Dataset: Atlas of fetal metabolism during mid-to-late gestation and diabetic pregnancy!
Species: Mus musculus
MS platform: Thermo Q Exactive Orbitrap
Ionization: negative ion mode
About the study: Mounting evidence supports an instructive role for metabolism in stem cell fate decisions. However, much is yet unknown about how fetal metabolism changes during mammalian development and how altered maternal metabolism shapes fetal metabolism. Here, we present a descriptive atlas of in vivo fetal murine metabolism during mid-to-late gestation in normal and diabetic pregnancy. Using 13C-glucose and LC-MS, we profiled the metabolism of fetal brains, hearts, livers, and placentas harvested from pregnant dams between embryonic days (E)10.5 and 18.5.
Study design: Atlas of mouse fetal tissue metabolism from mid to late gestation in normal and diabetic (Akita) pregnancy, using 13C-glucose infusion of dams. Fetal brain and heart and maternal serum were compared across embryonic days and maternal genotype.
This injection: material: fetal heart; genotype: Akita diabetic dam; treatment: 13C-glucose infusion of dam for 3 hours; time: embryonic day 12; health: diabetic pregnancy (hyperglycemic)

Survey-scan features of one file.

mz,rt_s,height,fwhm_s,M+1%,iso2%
334.1251,498,2.5e5,19,12,-
132.0240,498,1.7e5,16,-,-
133.0264,498,7.0e4,16,-,-
645.2148,498,6.3e4,12,-,-
178.0535,498,6.0e4,19,-,-
462.1485,498,5.8e4,16,-,-
357.1060,498,5.3e4,16,-,-
283.1046,498,4.5e4,12,-,-
134.0525,498,3.7e4,16,-,-
414.0969,498,3.3e4,16,-,-
247.0389,498,3.0e4,19,-,-
464.1549,498,2.9e4,12,-,-
181.0133,501,2.2e5,25,-,-
301.0648,501,2.2e5,16,-,-
116.0057,501,1.2e5,22,-,-
302.0683,501,1.1e5,16,-,-
303.0716,501,1.0e5,16,-,-
89.0425,501,7.7e4,19,-,-
115.0217,501,4.9e4,22,-,-
304.0749,501,4.6e4,13,-,-
321.0869,501,4.5e4,19,-,-
117.0091,501,3.6e4,13,-,-
193.0131,501,2.5e4,16,-,-
343.1263,501,2.3e4,12,-,-
91.0387,501,2.0e4,19,-,-
132.0117,504,2.4e5,19,-,-
300.0485,504,2.2e5,22,16,-
289.0562,504,1.4e5,16,-,-
131.9882,504,1.1e5,19,-,-
384.0778,504,9.1e4,19,-,-
337.0778,504,6.9e4,19,-,-
191.0091,504,6.6e4,22,-,-
374.0852,504,6.0e4,16,-,-
290.0596,504,5.9e4,12,-,-
133.0153,504,5.7e4,28,-,-
329.0598,504,5.2e4,13,-,-
392.0960,504,4.3e4,19,-,-
264.0406,504,4.2e4,16,-,-
191.0262,504,4.0e4,28,-,-
142.0497,504,4.0e4,57,-,-
474.1442,504,3.8e4,28,-,-
134.0181,504,3.7e4,19,-,-
305.9951,504,3.4e4,16,-,-
235.0454,504,2.4e4,38,-,-
279.0263,504,2.2e4,13,-,-
304.0436,507,2.7e5,16,-,-
154.0110,507,2.4e5,19,-,-
366.0671,507,1.5e5,19,-,-
308.0984,507,1.0e5,19,-,-
305.0469,507,1.0e5,12,-,-
343.1173,507,9.1e4,16,37,-
326.0254,507,8.0e4,13,-,-
83.0125,507,7.6e4,35,-,-
306.0500,507,7.2e4,12,-,-
155.0142,507,6.4e4,19,-,-
364.0494,507,6.3e4,16,-,-
346.0387,507,5.5e4,19,-,-
352.9964,507,5.3e4,16,-,-
184.0357,507,5.1e4,16,-,-
354.0721,507,4.8e4,12,-,-
187.9870,507,4.4e4,19,-,-
156.0178,507,4.4e4,16,-,-
284.0385,507,4.3e4,13,-,-
309.1017,507,4.0e4,12,-,-
310.1051,507,4.0e4,16,-,-
319.0778,507,2.6e4,19,-,-
147.0192,507,1.9e4,13,-,-
558.0632,510,2.6e5,19,17,-
280.1035,510,1.4e5,19,-,-
182.9557,510,1.0e5,63,-,-
337.0409,510,8.0e4,22,-,-
186.0397,510,7.8e4,22,-,-
364.9843,510,6.3e4,38,-,-
304.0607,510,5.6e4,22,-,-
243.0981,510,5.6e4,19,-,-
248.9833,510,5.0e4,16,-,-
208.0457,510,4.8e4,32,-,-
307.0538,510,4.7e4,12,-,-
162.0396,510,4.2e4,47,-,-
218.0300,510,3.6e4,63,-,-
533.1345,510,3.2e4,13,-,-
129.0131,510,2.7e4,19,-,-
206.0088,510,2.4e4,68,-,-
551.1456,510,2.4e4,13,-,-
209.0084,510,2.1e4,22,-,-
274.1044,513,2.4e5,19,20,-
80.9734,513,1.7e5,19,-,-
390.9809,513,1.2e5,29,16,-
291.0121,513,9.8e4,19,-,-
182.9877,513,9.8e4,38,-,-
366.0429,513,8.7e4,16,-,-
355.0514,513,7.1e4,28,-,-
224.0229,513,6.6e4,19,-,-
192.9873,513,6.5e4,19,-,-
243.0870,513,6.5e4,16,-,-
372.9702,513,6.2e4,35,-,-
294.9930,513,5.8e4,32,-,-
382.9952,513,5.7e4,35,-,-
149.0328,513,4.6e4,42,-,-
190.0134,513,4.3e4,28,-,-
